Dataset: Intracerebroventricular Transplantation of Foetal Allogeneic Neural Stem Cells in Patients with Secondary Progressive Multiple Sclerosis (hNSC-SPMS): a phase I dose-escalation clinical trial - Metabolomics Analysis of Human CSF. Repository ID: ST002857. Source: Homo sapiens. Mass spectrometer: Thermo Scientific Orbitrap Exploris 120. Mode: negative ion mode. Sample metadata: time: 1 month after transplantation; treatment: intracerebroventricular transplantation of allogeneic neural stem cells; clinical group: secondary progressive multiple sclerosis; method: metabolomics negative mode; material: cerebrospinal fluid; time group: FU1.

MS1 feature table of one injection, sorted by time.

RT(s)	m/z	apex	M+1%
139	507.122	1.4e5	-
139	403.306	1.2e5	-
139	717.527	1.0e5	-
139	237.150	9.0e4	-
139	741.526	2.0e5	-
139	465.307	1.8e5	-
139	207.106	1.2e5	-
139	829.579	9.3e4	-
139	149.061	7.9e4	-
139	363.185	7.3e4	-
140	669.121	1.3e6	53
140	445.085	1.2e6	-
140	325.184	9.7e5	22
140	366.223	9.1e5	17
140	463.095	9.0e5	-
140	705.097	6.0e5	64
140	443.242	4.9e5	-
140	407.265	4.1e5	-
140	526.091	4.1e5	-
140	930.133	3.7e5	88
140	449.295	3.7e5	19
140	392.309	3.3e5	-
140	896.154	3.2e5	52
140	473.385	2.9e5	-
140	377.300	2.9e5	-
140	874.491	2.4e5	-
140	447.081	2.3e5	-
140	358.993	2.1e5	-
140	749.532	2.0e5	-
140	947.181	1.8e5	47
140	256.236	1.6e5	-
140	732.117	1.6e5	-
140	955.122	1.5e5	-
140	535.413	1.5e5	-
140	340.203	1.2e5	-
140	776.560	1.2e5	-
140	121.030	1.2e5	-
140	876.505	1.1e5	-
140	806.106	1.1e5	-
140	941.160	1.0e5	-
140	851.563	1.0e5	-
140	509.261	8.7e4	-
140	361.278	8.6e4	-
140	405.304	8.6e4	-
140	88.004	7.8e4	-
140	157.087	7.1e4	-
140	594.376	6.8e4	-
140	417.341	5.3e5	27
140	221.155	5.1e5	-
140	136.863	2.9e5	-
140	333.138	2.9e5	-
140	403.289	2.2e5	-
140	426.187	2.0e5	-
140	253.217	1.5e5	-
140	579.358	1.1e5	-
140	793.168	1.1e5	-
140	94.981	9.4e4	-
140	381.195	9.4e4	-
140	748.569	8.0e4	-
140	871.109	6.6e4	-
140	185.155	1.3e6	-
140	306.197	3.5e5	-
140	429.301	2.5e5	-
140	275.036	2.3e5	-
140	469.283	1.4e5	-
140	112.955	1.3e5	-
140	343.267	1.0e5	-
140	611.384	1.0e5	-
140	257.176	1.0e5	-
140	284.268	9.5e4	-
140	379.244	7.6e4	-
141	421.148	1.4e5	-
141	441.263	9.7e4	-
141	126.936	9.2e4	-
141	485.271	8.5e4	-
141	179.056	7.7e4	-
141	485.020	6.4e5	40
141	333.228	5.6e5	-
141	509.065	4.6e5	-
141	166.994	2.4e5	-
141	342.173	1.3e5	-
141	401.141	1.2e5	-
141	793.535	8.2e4	-
141	659.027	7.8e4	-
141	371.066	1.4e6	-
141	413.015	7.9e5	-
141	507.031	6.8e5	-
141	357.014	5.2e5	22
141	436.041	4.8e5	-
141	91.021	4.8e5	-
141	377.039	4.7e5	-
141	372.065	3.3e5	-
141	437.128	3.2e5	-
141	533.352	1.8e5	-
141	392.317	1.0e5	-
141	367.161	9.9e4	-
141	581.050	9.2e4	-
141	307.200	8.2e4	-
141	701.594	8.0e4	-
141	404.328	7.6e4	-
141	287.994	7.1e4	-
141	118.933	8.4e5	-
141	307.195	2.9e5	-
141	497.093	9.6e4	-
141	143.035	7.7e4	-
142	389.040	5.9e5	-
142	789.144	5.6e5	72
142	82.954	4.6e5	-
142	803.160	2.1e5	69
142	653.088	1.3e5	-
142	597.081	7.1e4	-
142	269.249	6.9e4	-
142	224.803	6.8e4	-
142	806.135	6.3e5	49
142	439.069	4.3e5	32
142	515.067	3.5e5	-
142	517.063	2.1e5	-
142	329.288	2.0e5	-
142	512.362	1.6e5	-
142	522.101	1.5e5	-
142	656.160	1.4e5	-
142	676.094	1.2e5	-
142	359.011	1.1e5	-
142	132.900	1.1e5	-
142	156.912	1.0e5	-
142	66.010	6.9e4	-
142	515.450	4.2e5	-
142	297.244	2.2e5	-
142	655.159	2.0e5	-
142	147.959	1.1e5	-
142	118.016	1.1e5	-
142	597.368	1.1e5	-
142	464.114	6.5e4	-
142	645.130	9.1e5	57
142	559.039	5.3e5	31
142	301.023	3.8e5	-
142	669.175	2.2e5	52
142	463.096	1.5e5	-
142	586.058	1.4e5	-
142	673.149	1.2e5	-
142	565.109	1.2e5	-
142	445.113	1.1e5	-
142	881.083	1.1e5	-
142	851.563	9.3e4	-
143	599.060	5.6e5	-
143	635.037	3.6e5	-
143	579.125	1.6e5	-
143	373.063	1.1e5	-
143	300.030	1.0e5	-
143	585.529	6.9e4	-
143	433.317	7.0e5	25
143	419.302	5.3e5	-
143	409.273	7.7e5	27
143	595.102	7.1e5	-
143	649.089	2.2e5	-
144	226.062	1.4e6	-
144	509.362	1.2e6	-
144	118.933	1.1e6	-
144	450.093	1.1e6	21
144	89.024	9.5e5	-
144	134.865	7.4e5	-
144	169.034	7.0e5	-
144	300.026	5.2e5	-
144	596.102	4.9e5	58
144	247.044	4.2e5	-
144	136.863	3.6e5	-
144	236.096	2.8e5	-
144	819.137	1.6e5	-
144	134.047	1.5e5	-
144	99.926	6.2e5	-
144	716.524	4.6e5	-
144	87.009	3.9e5	-
144	103.004	3.4e5	-
144	312.172	2.7e5	-
144	167.020	2.7e5	-
144	115.004	2.2e5	-
144	714.509	1.9e5	-
144	277.184	1.9e5	-
144	408.269	1.3e5	-
144	407.257	8.0e5	-
144	84.951	1.6e5	-
144	431.301	6.5e5	-
145	503.065	1.3e6	-
145	445.085	1.0e6	-
145	523.117	1.0e6	-
145	228.966	7.9e5	-
145	93.020	3.9e5	-
145	136.863	2.9e5	-
145	789.548	1.6e5	-
145	353.200	1.6e5	-
145	629.125	3.3e5	-
145	155.002	2.1e5	-
145	441.066	1.4e6	18
145	539.093	1.2e6	44
145	581.104	8.9e5	45
145	437.025	7.8e5	-
145	495.049	7.6e5	-
145	638.034	5.0e5	-
145	465.110	3.2e5	-
145	645.066	2.7e5	-
146	463.113	1.5e6	-
146	734.174	9.0e5	-
146	93.001	3.0e5	-
146	117.932	2.8e5	-
146	751.165	2.6e5	-
146	317.079	2.6e5	-
146	74.991	7.1e5	-
146	167.040	4.8e5	-
146	583.029	4.4e5	-
146	782.096	4.2e5	-
146	507.121	4.0e5	-
146	165.019	3.4e5	-
146	120.032	3.1e5	-
146	226.025	3.0e5	-
146	656.068	2.6e5	-
146	285.065	1.9e5	-
146	169.042	1.1e5	-
146	743.194	1.3e6	55
146	783.093	4.0e5	-
146	786.054	1.9e5	78
146	269.212	1.6e5	-
146	586.058	1.2e5	-
147	636.037	9.8e5	-
147	745.118	9.5e5	75
147	205.160	7.2e5	-
147	748.529	4.1e5	41
147	639.032	3.6e5	-
147	773.205	3.5e5	65
147	784.094	3.3e5	-
147	735.172	3.2e5	-
147	662.056	3.1e5	-
147	742.539	2.8e5	-
147	243.053	2.7e5	-
147	787.220	2.2e5	-
147	953.122	1.8e5	-
147	797.127	1.4e5	-
147	132.868	1.5e6	-
147	159.939	1.0e6	-
147	731.067	1.0e6	65
147	92.022	8.9e5	-
147	317.072	8.8e5	-
147	241.039	7.9e5	-
147	300.026	6.8e5	-
147	781.095	5.8e5	-
147	421.309	5.1e5	-
147	301.023	4.7e5	-
147	655.068	4.0e5	-
147	300.043	3.6e5	-
147	537.114	3.3e5	-
147	316.057	3.1e5	-
147	135.971	3.0e5	-
147	317.055	2.6e5	-
147	726.178	2.6e5	-
147	112.988	2.4e5	-
147	423.306	2.3e5	-
147	167.020	2.3e5	-
147	242.038	1.9e5	-
147	282.995	1.4e5	-
147	119.933	1.3e5	-
147	600.110	6.6e5	-
147	445.353	6.4e5	36
147	857.093	4.7e5	72
147	136.863	3.9e5	-
147	860.091	2.5e5	-
147	657.065	2.3e5	-
147	389.101	2.1e5	-
147	433.066	8.1e5	-
147	523.062	7.0e5	-
147	503.066	4.7e5	-
147	431.338	3.6e5	-
147	433.012	3.4e5	-
147	597.081	3.4e5	39
147	483.041	2.9e5	-
147	525.059	2.3e5	-
147	803.563	1.6e5	-
148	528.088	3.1e5	-
148	302.005	3.0e5	-
148	409.254	2.5e5	-
148	581.031	2.4e5	-
148	431.301	1.0e6	21
148	407.257	6.9e5	-
148	505.052	5.6e5	48
148	417.286	5.2e5	-
148	275.054	8.0e4	-
148	135.042	6.5e4	-
148	859.091	3.9e5	-
148	821.116	2.6e5	-
148	943.184	1.4e5	-
148	956.151	8.9e4	-
148	842.591	7.9e4	-
148	529.466	4.4e5	-
148	365.164	1.5e5	-
148	261.985	8.5e4	-
149	299.259	7.8e5	26
149	507.031	1.9e5	51
149	342.178	1.5e5	-
149	747.565	7.6e4	-
149	351.203	1.5e6	-
149	427.067	5.6e5	-
149	317.055	3.7e5	-
149	787.052	1.8e5	56
149	593.373	1.7e5	-
149	693.302	1.2e5	-
149	840.575	1.2e5	-
149	160.038	1.2e5	-
149	417.322	1.2e5	-
149	593.123	1.0e5	-
149	392.317	9.8e4	-
149	144.923	8.9e4	-
149	389.077	8.8e4	-
149	429.213	8.3e4	-
149	656.160	7.3e4	-
149	316.057	3.8e5	-
149	450.093	3.5e5	38
149	371.066	3.1e5	-
149	659.027	2.5e5	-
149	775.201	2.1e5	72
149	307.194	1.9e5	-
149	533.352	1.9e5	33
149	301.041	1.8e5	-
149	562.036	1.4e5	-
149	477.129	1.2e5	-
149	583.083	1.2e5	-
149	313.165	7.4e4	-
149	357.068	2.6e5	-
149	112.955	1.2e5	-
149	168.989	1.0e5	-
149	850.491	9.1e4	-
150	463.113	1.7e5	-
150	467.123	1.3e5	-
150	342.173	1.1e5	-
150	881.083	1.0e5	-
150	701.513	9.0e4	-
150	743.543	6.8e4	-
150	391.315	8.4e5	-
150	445.085	8.1e5	25
150	648.128	4.5e5	59
150	366.223	4.0e5	-
150	306.201	3.3e5	-
150	565.109	2.6e5	-
150	352.207	2.2e5	-
150	227.004	1.7e5	-
150	359.011	1.6e5	-
150	269.212	1.4e5	-
150	535.135	9.6e4	-
150	649.052	9.2e4	-
150	469.283	8.5e4	-
150	226.011	8.1e4	-
150	579.125	4.1e5	51
150	271.228	2.9e5	-
150	672.149	2.6e5	52
150	451.057	2.3e5	-
150	349.055	1.8e5	-
150	353.200	1.7e5	-
150	525.201	1.1e5	-
150	277.033	9.9e4	-
150	426.187	9.4e4	-
150	594.122	8.2e4	-
150	116.911	6.8e4	-
151	68.996	4.0e5	-
151	510.060	2.7e5	42
151	275.036	1.5e5	-
151	888.625	1.4e5	-
151	84.951	1.2e5	-
151	159.066	9.4e4	-
151	793.167	8.6e4	-
151	715.126	8.5e4	-
151	143.035	7.7e4	-
151	357.014	1.1e6	18
151	559.039	5.8e5	35
151	65.015	4.2e5	-
151	367.215	2.4e5	-
151	723.108	1.8e5	56
151	441.263	1.2e5	-
151	613.076	1.2e5	-
151	826.560	1.1e5	-
151	537.096	9.5e4	-
151	513.088	9.0e4	-
151	133.992	8.4e4	-
151	403.306	7.4e4	-
151	647.127	1.1e6	-
151	669.120	3.4e5	48
151	87.009	3.3e5	-
151	259.119	3.0e5	-
151	705.097	2.5e5	58
151	537.114	2.4e5	37
151	403.325	2.2e5	-
151	445.239	1.9e5	-
151	385.146	1.9e5	-
151	93.021	1.7e5	-
151	566.110	9.6e4	-
151	372.294	9.5e4	-
151	138.860	8.8e4	-
151	266.151	7.9e4	-
151	488.034	7.5e4	-
151	571.112	7.1e4	-
151	455.268	6.6e4	-
151	113.989	6.6e4	-
151	341.174	1.2e6	-
151	263.202	5.6e5	-
